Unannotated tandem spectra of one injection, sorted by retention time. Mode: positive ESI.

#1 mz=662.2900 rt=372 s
m/z;Int.
115.0383;0.04
190.0866;0.05
205.0978;0.07
255.1137;0.16
283.1098;0.05
299.1364;0.04
300.1452;0.08
313.1547;1.00
314.1589;0.24
315.1351;0.08
315.1625;0.05
329.1487;0.04
331.1277;0.05
341.1491;0.10
427.1866;0.05
455.1815;0.12
457.1964;0.12
662.2866;0.08

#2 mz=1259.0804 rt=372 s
m/z;Int.
104.1088;0.10
120.0804;0.15
129.1015;0.20
136.0768;0.19
147.0793;0.22
169.0984;0.23
248.1270;0.24
270.1436;0.17
288.1507;0.12
311.1401;0.09
398.1930;0.16
400.2161;0.10
416.2115;1.00
417.2186;0.21
440.2116;0.22
516.3110;0.12
544.2743;0.10
685.3411;0.09

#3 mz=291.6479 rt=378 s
m/z;Int.
102.0935;0.10
104.1072;0.30
118.9231;0.13
124.9995;0.19
149.0087;0.11
154.9401;0.14
162.9462;0.19
166.0625;0.10
172.9498;0.27
184.0722;1.00
185.0807;0.11
190.9628;0.33
192.9582;0.22
198.9691;0.25
210.9678;0.13
216.9763;0.63
228.9795;0.15
233.9165;0.10

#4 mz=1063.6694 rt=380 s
m/z;Int.
104.1071;0.19
184.0733;0.43
185.0766;0.02
502.3293;0.06
520.3391;1.00
521.3428;0.26
522.3454;0.05
526.3294;0.05
542.3213;0.03
544.3392;0.96
545.3426;0.27
546.3445;0.05
1063.6703;0.25

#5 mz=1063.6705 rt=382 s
m/z;Int.
104.1071;0.29
184.0738;0.57
185.0772;0.03
258.1094;0.02
483.2497;0.08
484.2541;0.03
502.3292;0.06
520.3401;1.00
521.3430;0.28
522.3442;0.05
526.3276;0.04
534.3542;0.02
542.3224;0.16
543.3259;0.06
544.3392;0.92
545.3440;0.25
546.3444;0.04
1063.6714;0.11

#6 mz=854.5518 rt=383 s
m/z;Int.
86.0967;0.02
104.1077;0.31
105.1116;0.03
146.9834;0.05
184.0722;0.03
337.2716;0.02
483.2483;0.81
484.2497;0.19
485.2547;0.03
542.3213;1.00
543.3256;0.28
544.3272;0.05

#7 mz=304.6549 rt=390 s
m/z;Int.
104.1081;0.34
112.9912;0.13
125.0003;0.26
131.0017;0.23
136.9304;0.14
149.0099;0.16
162.9453;0.09
163.0147;0.13
172.9509;0.10
180.9575;0.11
184.0718;1.00
185.0749;0.11
190.9656;0.30
192.9573;0.10
198.9678;0.25
216.9794;0.33
228.9753;0.19
240.0969;0.12

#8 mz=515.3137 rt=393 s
m/z;Int.
86.0963;0.04
104.1072;0.60
146.9821;0.18
184.0736;0.09
198.9674;0.04
216.9792;0.09
240.0999;0.06
313.2727;0.32
314.2732;0.03
334.9599;0.04
415.2230;0.03
437.1977;0.03
449.1975;0.05
459.2477;1.00
460.2509;0.05
478.2643;0.03
478.3277;0.19
479.3330;0.04

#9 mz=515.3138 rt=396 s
m/z;Int.
86.0952;0.03
104.1070;0.49
140.0676;0.04
146.9824;0.22
163.0143;0.03
184.0728;0.08
216.9786;0.03
240.0993;0.03
313.2742;0.31
314.2825;0.03
334.9656;0.04
415.2199;0.03
437.1943;0.04
459.2472;1.00
460.2682;0.03
478.2551;0.05
478.3352;0.08
479.3316;0.03

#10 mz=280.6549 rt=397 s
m/z;Int.
104.1043;0.14
105.0689;0.11
112.9953;0.14
124.9993;0.25
131.0018;0.10
135.9212;0.10
136.9307;0.27
147.1118;0.09
154.9427;0.11
162.9479;0.12
172.9523;0.10
181.0251;0.11
184.0730;1.00
189.9587;0.09
190.9643;0.46
198.9690;0.28
216.9792;0.49
240.0977;0.12

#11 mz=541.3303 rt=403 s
m/z;Int.
86.0978;0.03
104.1073;0.58
146.9821;0.19
184.0729;0.15
216.9789;0.07
240.1012;0.07
334.9593;0.03
339.2198;0.07
339.2885;0.28
441.2390;0.02
445.2703;0.02
475.2142;0.11
476.2169;0.03
485.2638;1.00
486.2678;0.06
504.2827;0.04
504.3440;0.16
505.3539;0.04

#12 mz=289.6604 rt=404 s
m/z;Int.
102.0856;0.12
104.1068;0.14
124.9993;0.25
181.0258;0.14
184.0728;0.60
188.9238;0.22
196.9258;0.15
206.9313;0.19
214.9404;0.81
231.9300;0.14
232.9509;0.12
237.9951;0.22
240.0966;0.15
252.9472;0.12
256.0023;1.00
270.9688;0.14
272.9934;0.14
274.0112;0.32

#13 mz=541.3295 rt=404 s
m/z;Int.
86.0966;0.03
104.1071;0.57
105.1113;0.03
146.9816;0.17
184.0730;0.16
216.9786;0.07
240.1000;0.06
339.2224;0.06
339.2899;0.28
340.2941;0.03
441.2361;0.04
475.2144;0.08
476.2168;0.03
485.2637;1.00
486.2693;0.08
504.2753;0.04
504.3445;0.12
505.3484;0.04

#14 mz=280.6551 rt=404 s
m/z;Int.
104.1076;0.50
112.9920;0.20
124.9996;0.22
136.9314;0.13
149.0131;0.13
154.9434;0.11
162.9460;0.08
163.0201;0.06
167.0262;0.06
172.9526;0.18
180.9590;0.07
181.0278;0.06
184.0738;1.00
190.9630;0.44
198.9699;0.14
216.9791;0.48
228.9819;0.16
244.0260;0.07

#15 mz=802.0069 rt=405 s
m/z;Int.
104.1070;1.00
105.1118;0.07
124.9958;0.05
146.9789;0.12
147.0437;0.05
147.1008;0.08
184.0738;1.00
340.2922;0.09
475.2173;0.06
485.2615;0.47
486.2650;0.12
502.3431;0.07
504.3416;0.14
507.3305;0.05
522.3519;0.11
544.3361;0.39
545.3398;0.07
546.3455;0.05

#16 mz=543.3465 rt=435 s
m/z;Int.
104.1070;0.45
105.1094;0.03
146.9811;0.17
184.0736;0.18
216.9791;0.04
240.0976;0.03
254.9963;0.03
299.0598;0.14
300.0569;0.03
301.0546;0.03
334.9592;0.02
341.3046;0.30
443.2530;0.04
477.2282;0.03
487.2789;1.00
488.2814;0.07
506.3605;0.07
507.3682;0.02

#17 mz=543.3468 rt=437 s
m/z;Int.
104.0869;0.04
104.1067;0.23
125.0040;0.05
133.0848;0.04
146.9797;0.14
184.0727;0.42
281.0454;0.05
282.0512;0.06
299.0631;0.73
300.0635;0.15
301.0632;0.18
341.3035;0.18
342.3044;0.05
478.3302;0.05
485.2662;0.04
487.2803;1.00
488.2905;0.05
507.3803;0.05

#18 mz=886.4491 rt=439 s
m/z;Int.
131.0681;0.03
133.0867;0.10
177.1145;0.09
184.0753;0.04
191.0706;0.03
281.0504;0.13
282.0488;0.04
283.0416;0.03
299.0623;1.00
300.0636;0.41
301.0582;0.18
323.1036;0.03
325.0814;0.04
341.3019;0.04
369.1049;0.04
627.5461;0.04
628.5325;0.03
886.4477;0.05

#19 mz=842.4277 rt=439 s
m/z;Int.
133.0851;0.06
147.0490;0.03
177.1139;0.05
184.0718;0.09
251.0535;0.02
281.0510;0.11
283.0388;0.02
299.0612;1.00
300.0644;0.29
301.0594;0.11
302.0612;0.02
323.0978;0.04
325.0768;0.04
503.3210;0.02
842.4222;0.03

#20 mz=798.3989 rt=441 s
m/z;Int.
125.0012;0.02
129.0916;0.02
133.0867;0.04
147.0487;0.07
177.1131;0.03
184.0732;1.00
185.0779;0.05
191.0684;0.03
281.0516;0.09
282.0522;0.03
298.9917;0.03
299.0614;0.74
300.0609;0.16
301.0616;0.11
323.0996;0.02
325.0746;0.02

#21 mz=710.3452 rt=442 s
m/z;Int.
104.1081;0.04
129.0921;0.08
133.0859;0.05
147.0462;0.07
147.1005;0.06
177.1135;0.10
184.0730;0.17
186.0811;0.04
187.1359;0.03
191.0741;0.06
221.0640;0.03
281.0517;0.14
299.0609;1.00
300.0624;0.27
301.0604;0.23
302.0635;0.05
323.1133;0.03
478.3271;0.06

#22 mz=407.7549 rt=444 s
m/z;Int.
124.9838;0.08
124.9978;0.11
143.0000;0.08
151.0157;0.10
163.0165;0.24
174.9907;0.07
177.0192;0.07
179.0136;0.06
181.0273;0.07
183.0297;0.09
184.0742;1.00
185.0085;0.13
185.0771;0.15
189.0025;0.14
262.2516;0.16
264.2682;0.20
334.1752;0.12
335.1638;0.14

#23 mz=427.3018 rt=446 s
m/z;Int.
99.0457;0.05
104.1016;0.05
120.9978;0.05
163.0133;0.07
169.0165;0.05
174.9878;0.06
184.0768;0.11
205.0107;0.05
225.0476;0.05
249.0921;0.06
262.2619;0.05
267.1047;0.06
319.1929;0.06
337.2016;0.13
343.1909;0.12
361.2012;0.09
427.3016;1.00

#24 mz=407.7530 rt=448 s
m/z;Int.
86.0976;0.13
98.9820;0.08
124.9980;0.20
140.9872;0.10
143.0023;0.08
163.0156;0.25
172.9899;0.07
174.9918;0.09
181.0230;0.07
184.0733;1.00
185.0067;0.08
188.9926;0.10
199.0251;0.07
205.0187;0.10
262.2495;0.20
264.2665;0.14
334.1720;0.17
335.1758;0.08

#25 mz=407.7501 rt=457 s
m/z;Int.
124.9984;0.15
143.0015;0.07
153.0239;0.07
163.0163;0.27
174.9904;0.15
176.9824;0.08
181.0292;0.09
184.0726;1.00
185.0081;0.07
189.0042;0.14
199.0282;0.08
203.0201;0.09
225.0408;0.07
262.2527;0.19
264.2669;0.11
333.1494;0.11
334.1685;0.08
335.1675;0.09

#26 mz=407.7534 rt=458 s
m/z;Int.
86.0967;0.15
109.0995;0.06
124.9991;0.25
130.9978;0.08
153.0239;0.07
163.0159;0.17
167.0043;0.07
169.0165;0.09
184.0734;1.00
185.0106;0.11
189.0064;0.11
243.0500;0.06
262.2509;0.21
264.2679;0.06
331.2168;0.06
333.1496;0.06
334.1693;0.10
335.1714;0.11

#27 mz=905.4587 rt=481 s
m/z;Int.
133.0870;0.05
147.0484;0.10
147.0978;0.02
148.0470;0.03
149.0464;0.02
177.1093;0.02
184.0734;0.13
185.0745;0.02
191.0731;0.04
191.1300;0.02
225.0422;0.04
227.0378;0.03
235.0960;0.03
297.1078;0.03
305.9804;0.04
478.3252;0.02
502.3246;0.02
905.4562;1.00

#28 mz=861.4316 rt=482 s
m/z;Int.
133.0869;0.03
145.0697;0.03
147.0474;0.07
149.0503;0.03
184.0730;0.29
191.0753;0.06
225.0459;0.04
235.1008;0.04
236.1058;0.03
268.0051;0.05
269.0170;0.02
283.9988;0.10
284.9978;0.04
285.9993;0.04
322.0177;0.02
601.5157;0.03
604.5314;0.02
861.4297;1.00

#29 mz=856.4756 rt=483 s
m/z;Int.
104.1053;0.09
133.0865;0.16
145.0694;0.13
147.0473;0.78
184.0729;1.00
189.0980;0.13
191.0740;0.59
195.0441;0.08
225.0472;0.11
235.0998;0.13
268.0005;0.09
284.0029;0.14
295.0971;0.09
349.1763;0.08
355.0676;0.33
356.0813;0.12
478.3250;0.10
585.3224;0.09

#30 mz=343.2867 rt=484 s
m/z;Int.
82.0659;0.05
86.0893;0.03
96.0795;0.04
98.9830;0.08
123.1141;0.03
124.9991;0.21
140.9969;0.03
177.0573;0.02
184.0327;0.04
184.0748;1.00
185.0745;0.07
207.0161;0.02
208.2135;0.02
264.2671;0.47
265.2695;0.09
341.4000;0.03

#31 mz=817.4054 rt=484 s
m/z;Int.
184.0736;1.00
185.0756;0.10
186.0788;0.06
817.4108;0.21

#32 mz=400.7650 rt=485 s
m/z;Int.
104.1049;0.06
124.9972;0.07
163.0197;0.08
167.0350;0.05
184.0731;1.00
185.0745;0.11
222.0385;0.08
223.1026;0.05
224.0527;0.07
236.0587;0.07
250.0733;0.07
264.2690;0.08
274.0070;0.05
313.2074;0.05
331.2115;0.06
337.2046;0.27
338.2122;0.05
339.2158;0.07

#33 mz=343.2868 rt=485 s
m/z;Int.
86.0701;0.04
86.0972;0.12
93.0745;0.04
98.9853;0.06
125.0009;0.25
184.0728;1.00
185.0773;0.06
264.2231;0.05
264.2681;0.76
265.2717;0.17

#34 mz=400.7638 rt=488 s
m/z;Int.
86.0984;0.05
115.9641;0.07
125.0000;0.07
184.0470;0.06
184.0737;1.00
185.0761;0.12
208.0245;0.05
216.9775;0.06
221.0347;0.07
236.0640;0.05
256.0064;0.10
258.0044;0.06
264.2694;0.13
272.9861;0.06
274.0016;0.06
319.1999;0.06
337.2041;0.21
339.2209;0.13

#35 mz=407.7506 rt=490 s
m/z;Int.
125.0008;0.17
140.9859;0.09
163.0152;0.30
170.9931;0.07
174.9897;0.15
176.9873;0.07
181.0282;0.07
184.0742;1.00
185.0789;0.09
187.0061;0.10
189.0064;0.16
191.0001;0.07
256.0066;0.07
262.2547;0.16
263.2581;0.07
264.2668;0.09
334.1702;0.15
335.1719;0.07

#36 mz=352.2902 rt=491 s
m/z;Int.
125.0015;0.18
184.0740;1.00
185.0790;0.08
236.2367;0.04
256.2610;0.04
264.2685;0.49
265.2712;0.08

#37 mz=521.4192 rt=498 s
m/z;Int.
149.0486;0.06
151.0749;0.09
167.0706;0.21
168.0785;0.06
169.0481;0.08
169.0819;0.10
175.1501;0.09
184.0734;1.00
185.0783;0.11
191.1775;0.06
195.0636;0.26
197.0815;0.10
223.0573;0.12
223.1323;0.07
241.0690;0.18
251.1329;0.07
262.2528;0.08
467.2585;0.14

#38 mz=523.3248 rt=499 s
m/z;Int.
95.0843;0.01
104.1089;0.04
125.0038;0.03
135.1146;0.01
161.0354;0.02
178.1667;0.01
184.0740;0.34
185.0760;0.02
197.0681;0.01
222.0041;0.01
245.2196;0.02
280.1351;0.02
314.9631;0.01
393.1985;0.01
467.2599;0.08
468.2691;0.02
521.2999;0.04
523.3240;1.00

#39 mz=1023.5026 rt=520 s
m/z;Int.
144.0734;0.01
147.0491;0.08
165.0617;0.01
167.0553;0.01
184.0722;0.04
189.0943;0.02
191.0786;0.04
192.0672;0.01
193.0695;0.02
221.0715;0.01
262.2516;0.04
301.0603;0.02
500.5046;0.02
518.4934;0.03
519.4951;0.02
1020.5643;0.03
1021.5472;0.01
1023.5016;1.00

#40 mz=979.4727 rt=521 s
m/z;Int.
133.0836;0.02
145.0705;0.02
147.0462;0.11
169.0382;0.01
177.1168;0.01
184.0722;0.05
191.0780;0.03
192.0757;0.01
193.0775;0.02
206.0613;0.02
237.1064;0.02
299.0587;0.02
405.8989;0.01
478.3305;0.02
507.2851;0.01
630.3622;0.01
976.5117;0.01
979.4753;1.00

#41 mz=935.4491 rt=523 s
m/z;Int.
117.0975;0.01
133.0855;0.02
145.0695;0.02
147.0291;0.01
147.0505;0.06
149.0445;0.01
165.0562;0.01
166.0904;0.01
184.0751;0.02
191.0744;0.06
192.0782;0.01
195.0524;0.02
235.0930;0.02
299.0567;0.01
371.1246;0.01
430.0897;0.01
657.3766;0.01
935.4517;1.00

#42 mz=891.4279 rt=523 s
m/z;Int.
103.0215;0.01
145.0702;0.02
147.0477;0.10
148.0480;0.01
149.0498;0.02
167.0557;0.01
177.1089;0.02
184.0743;0.09
189.0924;0.02
191.0766;0.03
193.0757;0.02
197.0407;0.02
221.0735;0.01
233.1202;0.01
235.0970;0.01
341.3048;0.01
888.4769;0.02
891.4235;1.00

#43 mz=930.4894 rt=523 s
m/z;Int.
133.0905;0.14
145.0679;0.15
147.0481;1.00
148.0500;0.18
149.0456;0.18
165.0632;0.11
167.0576;0.11
178.1175;0.08
184.0727;0.32
189.0982;0.16
191.0740;0.76
192.0684;0.09
235.1022;0.16
299.0592;0.18
300.0577;0.09
325.0013;0.11
355.0720;0.09
585.3269;0.08

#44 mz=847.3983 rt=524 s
m/z;Int.
146.0719;0.01
146.9814;0.01
147.0449;0.07
148.0460;0.02
149.0377;0.01
169.0401;0.01
184.0754;0.33
185.0797;0.02
186.0725;0.01
189.0951;0.03
191.0769;0.03
225.0360;0.01
235.1060;0.02
279.1284;0.01
313.2710;0.01
577.5265;0.02
599.5060;0.01
847.3986;1.00

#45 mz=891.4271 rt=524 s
m/z;Int.
121.0318;0.04
133.0887;0.10
147.0480;0.18
147.1043;0.04
148.0505;0.04
165.0569;0.03
184.0751;0.27
189.0931;0.07
191.0716;0.12
235.1000;0.08
268.0061;0.04
277.1374;0.03
301.0616;0.04
481.2526;0.03
502.3281;0.05
628.5424;0.05
629.5522;0.04
891.4228;1.00

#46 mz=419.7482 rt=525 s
m/z;Int.
86.0994;0.11
124.9973;0.21
139.0042;0.08
140.9909;0.07
155.0027;0.20
163.0189;0.49
164.0164;0.08
173.0018;0.09
174.9991;0.11
176.9961;0.08
181.0281;0.11
184.0729;1.00
186.9892;0.11
187.0104;0.09
189.0055;0.13
191.0033;0.10
223.0240;0.20
335.1683;0.09

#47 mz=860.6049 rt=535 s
m/z;Int.
146.9834;0.07
147.0475;0.22
177.1150;0.08
184.0729;1.00
185.0778;0.08
191.0774;0.08
250.2525;0.12
262.2524;0.79
263.2536;0.22
264.2661;0.12
280.2625;0.16
283.9981;0.12
285.0039;0.07
500.4934;0.07
518.4933;0.31
519.4968;0.14
599.5049;0.07
799.5291;0.08

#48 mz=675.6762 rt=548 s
m/z;Int.
95.0849;0.03
109.1012;0.02
114.0924;0.02
135.1170;0.03
163.1493;0.03
170.1573;0.02
184.0737;1.00
185.0770;0.10
212.2021;0.03
236.2337;0.02
254.2452;0.02
303.3042;0.07
321.3164;0.07
322.3139;0.02
338.3406;0.24
339.3423;0.07

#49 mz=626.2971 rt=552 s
m/z;Int.
133.0901;0.05
177.1101;0.13
221.1360;0.06
225.0461;0.04
299.0648;0.05
394.9684;0.05
414.9801;0.04
415.9701;0.03
477.9996;0.05
478.9938;0.07
541.0078;0.13
542.0023;0.05
559.0227;0.05
622.0352;0.07
622.9533;0.04
623.0345;1.00
624.0327;0.36
626.2940;0.11

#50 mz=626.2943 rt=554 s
m/z;Int.
225.0450;0.04
269.9445;0.04
285.0123;0.04
331.9474;0.03
352.9601;0.05
353.9269;0.05
394.9713;0.05
416.9649;0.03
456.9898;0.04
477.9893;0.07
478.9879;0.07
541.0103;0.13
542.0190;0.05
559.0225;0.05
560.0308;0.05
623.0325;1.00
623.9731;0.04
624.0353;0.42

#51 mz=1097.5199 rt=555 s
m/z;Int.
89.0539;0.03
133.0859;0.03
147.0460;0.17
148.0452;0.03
149.0414;0.05
165.0585;0.04
184.0473;0.03
184.0762;0.07
189.0928;0.04
191.0763;0.12
195.0526;0.04
225.0442;0.05
235.1018;0.04
239.0965;0.06
674.3663;0.04
1097.5166;1.00

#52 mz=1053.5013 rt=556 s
m/z;Int.
89.0556;0.03
121.0315;0.04
133.0845;0.04
145.0722;0.07
147.0452;0.12
148.0443;0.05
149.0481;0.04
167.0610;0.05
184.0781;0.05
191.0741;0.11
221.1170;0.04
225.0391;0.04
233.1319;0.03
237.0968;0.03
253.0386;0.03
355.0772;0.03
745.4052;0.04
1053.4955;1.00

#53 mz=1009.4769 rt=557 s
m/z;Int.
133.0879;0.03
145.0715;0.04
147.0470;0.09
148.0452;0.02
165.0593;0.02
177.1105;0.03
189.0908;0.02
191.0751;0.05
192.0771;0.02
193.0690;0.02
225.0399;0.03
227.0180;0.02
233.1162;0.02
235.1106;0.02
239.0922;0.01
299.0627;0.02
1007.4432;0.02
1009.4700;1.00

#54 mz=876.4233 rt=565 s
m/z;Int.
133.0850;0.08
144.0746;0.06
147.0490;0.24
148.0499;0.07
177.1094;0.07
184.0730;1.00
188.1053;0.09
191.0748;0.13
195.0532;0.08
221.1445;0.06
225.0416;0.07
235.1031;0.07
283.9976;0.07
305.9799;0.18
355.0740;0.06
481.2612;0.06
613.3505;0.08
876.4252;0.25

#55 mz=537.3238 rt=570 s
m/z;Int.
253.0422;1.00
254.0427;0.10
264.2695;0.08
271.0521;0.08
281.3034;0.09
282.2791;0.50
283.2698;0.08
295.0754;0.05
299.3101;0.07
307.1158;0.09
309.0536;0.08
309.1042;0.86
310.1078;0.18
365.1673;0.99
366.1734;0.29
421.2330;0.09
477.2830;0.05
499.2697;0.14

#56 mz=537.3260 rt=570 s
m/z;Int.
177.0103;0.04
253.0417;1.00
254.0475;0.11
271.0595;0.05
282.2798;0.45
283.2872;0.16
284.2850;0.05
299.3047;0.07
307.1062;0.10
309.1044;1.00
310.1125;0.09
311.2884;0.06
327.1175;0.08
365.1654;0.75
366.1719;0.25
421.2368;0.11
499.2376;0.05
499.2742;0.19

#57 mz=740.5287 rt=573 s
m/z;Int.
131.0857;0.04
147.0492;0.10
167.0614;0.04
177.1113;0.06
184.0729;1.00
189.1013;0.05
191.0727;0.05
239.0916;0.05
239.2370;0.04
282.2850;0.04
299.0589;0.06
313.2725;0.29
314.2752;0.10
361.2776;0.03
599.5010;0.23
600.5032;0.19
601.4647;0.04
601.5228;0.10

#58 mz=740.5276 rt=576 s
m/z;Int.
124.9967;0.04
149.0439;0.05
151.1485;0.04
167.0546;0.04
177.1135;0.03
184.0719;1.00
185.0773;0.04
189.0932;0.05
191.0725;0.04
203.1784;0.04
239.2409;0.06
282.2830;0.06
299.0610;0.08
313.2739;0.26
599.5063;0.24
600.5049;0.15
601.5185;0.10
602.5182;0.06

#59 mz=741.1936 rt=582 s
m/z;Int.
149.0479;0.12
167.0579;0.29
184.0737;1.00
225.0436;0.20
239.0982;0.13
281.0521;0.14
285.0113;0.11
299.0601;0.77
300.0646;0.11
301.0602;0.08
313.2701;0.10
355.0675;0.09
359.0293;0.29
360.0296;0.07
361.0294;0.08
415.0369;0.24
599.4932;0.16
602.5255;0.08

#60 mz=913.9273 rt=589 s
m/z;Int.
133.0868;0.19
145.0707;0.18
147.0484;0.41
177.1144;0.10
191.0737;0.22
221.1374;0.10
233.1193;0.09
240.0987;0.08
249.0853;0.11
251.0634;0.08
283.0251;0.13
299.0699;0.19
300.0654;0.09
355.0683;0.09
910.3770;0.30
911.3776;0.15
912.3699;0.11
913.9293;1.00

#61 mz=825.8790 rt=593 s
m/z;Int.
133.0899;0.09
145.0672;0.14
147.0481;0.34
148.0495;0.09
177.1176;0.13
184.0734;0.79
188.1003;0.08
189.0910;0.14
191.0737;0.16
195.0511;0.06
225.0428;0.16
235.0982;0.14
251.0623;0.06
305.9815;0.11
481.2535;0.08
525.2872;0.09
730.2921;0.06
825.8757;1.00

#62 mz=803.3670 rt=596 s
m/z;Int.
146.9811;0.35
147.0490;0.24
184.0742;1.00
188.0975;0.05
189.0906;0.06
191.0730;0.08
195.0526;0.05
239.0967;0.06
240.1035;0.04
299.0632;0.06
359.0304;0.06
599.4979;0.07
621.4857;0.23
622.4869;0.09
623.5057;0.12
745.4753;0.07
747.4987;0.08
803.3667;0.22

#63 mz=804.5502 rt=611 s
m/z;Int.
86.0954;0.10
146.9815;0.42
164.0058;0.03
184.0736;1.00
185.0779;0.04
191.0689;0.04
219.1052;0.04
313.2715;0.04
528.3481;0.04
599.5002;0.08
601.5154;0.06
621.4863;0.27
622.4854;0.11
623.5027;0.12
624.4995;0.08
745.4728;0.14
746.4454;0.05
747.4828;0.07

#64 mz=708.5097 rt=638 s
m/z;Int.
439.2067;0.24
495.2673;0.91
496.1952;0.05
496.2654;0.45
497.2709;0.07
551.3301;1.00
552.2628;0.05
552.3331;0.42
607.2935;0.06
607.3898;0.78
608.3925;0.35
609.3409;0.04
609.4031;0.09
663.4504;0.47
664.4470;0.22
665.4699;0.05

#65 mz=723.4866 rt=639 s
m/z;Int.
439.2039;0.09
495.2660;0.43
496.1906;0.03
496.2625;0.13
497.2838;0.03
551.3301;0.53
552.2667;0.03
552.3320;0.22
553.3273;0.05
607.3882;0.43
608.3927;0.26
609.4172;0.03
663.4496;0.19
664.4509;0.11
665.4617;0.04
685.3402;0.05
685.4348;1.00
686.4385;0.27

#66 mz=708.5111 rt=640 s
m/z;Int.
175.0959;0.04
439.2010;0.22
440.2038;0.09
495.2651;1.00
496.2691;0.28
497.2649;0.08
551.3271;0.95
552.3300;0.40
553.3314;0.09
607.3873;0.60
608.3914;0.36
609.3777;0.03
609.4191;0.06
639.4916;0.03
641.5011;0.03
663.4516;0.38
664.4565;0.21
665.4594;0.06

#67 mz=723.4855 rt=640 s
m/z;Int.
439.1999;0.10
440.2004;0.02
495.2643;0.42
496.2701;0.14
497.2729;0.04
551.3287;0.44
552.3325;0.16
553.3279;0.05
607.3919;0.32
608.3998;0.13
609.3945;0.04
663.4518;0.20
664.4567;0.10
685.2889;0.03
685.4367;1.00
686.4407;0.21

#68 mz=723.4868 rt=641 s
m/z;Int.
383.1410;0.02
439.2026;0.16
440.2064;0.05
495.2643;0.52
496.2643;0.15
551.1857;0.02
551.3302;0.50
552.3324;0.18
553.3302;0.04
607.3904;0.28
608.3528;0.02
608.3992;0.13
609.3969;0.04
663.4539;0.17
664.4575;0.08
685.4357;1.00
686.4435;0.26

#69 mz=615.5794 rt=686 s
m/z;Int.
559.5139;0.02
615.5765;1.00

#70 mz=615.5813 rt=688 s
m/z;Int.
615.4501;0.04
615.4985;0.08
615.5774;1.00

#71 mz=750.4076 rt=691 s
m/z;Int.
184.0753;0.06
653.3485;0.04
693.3239;0.05
695.3532;0.04
709.3794;1.00
710.3794;0.80
711.2823;0.04
711.3814;0.68
712.3979;0.14

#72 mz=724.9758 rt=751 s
m/z;Int.
582.0221;0.08
583.0175;0.04
602.0247;0.07
622.0299;0.06
639.9507;0.05
665.9310;0.04
681.9528;0.19
683.9557;0.17
684.9515;0.05
685.9461;0.10
701.9587;1.00
702.9624;0.16
703.9594;0.46
704.9542;0.11
711.9568;0.20
712.9403;0.03
713.9625;0.09
724.9825;0.06

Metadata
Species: Homo sapiens
MS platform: maXis
Study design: Plasma from patients with Staphylococcus aureus infection was profiled by untargeted LC-MS/MS to find infection biomarkers.
Material: plasma
Project: S aureus infection biomarkers
Accession: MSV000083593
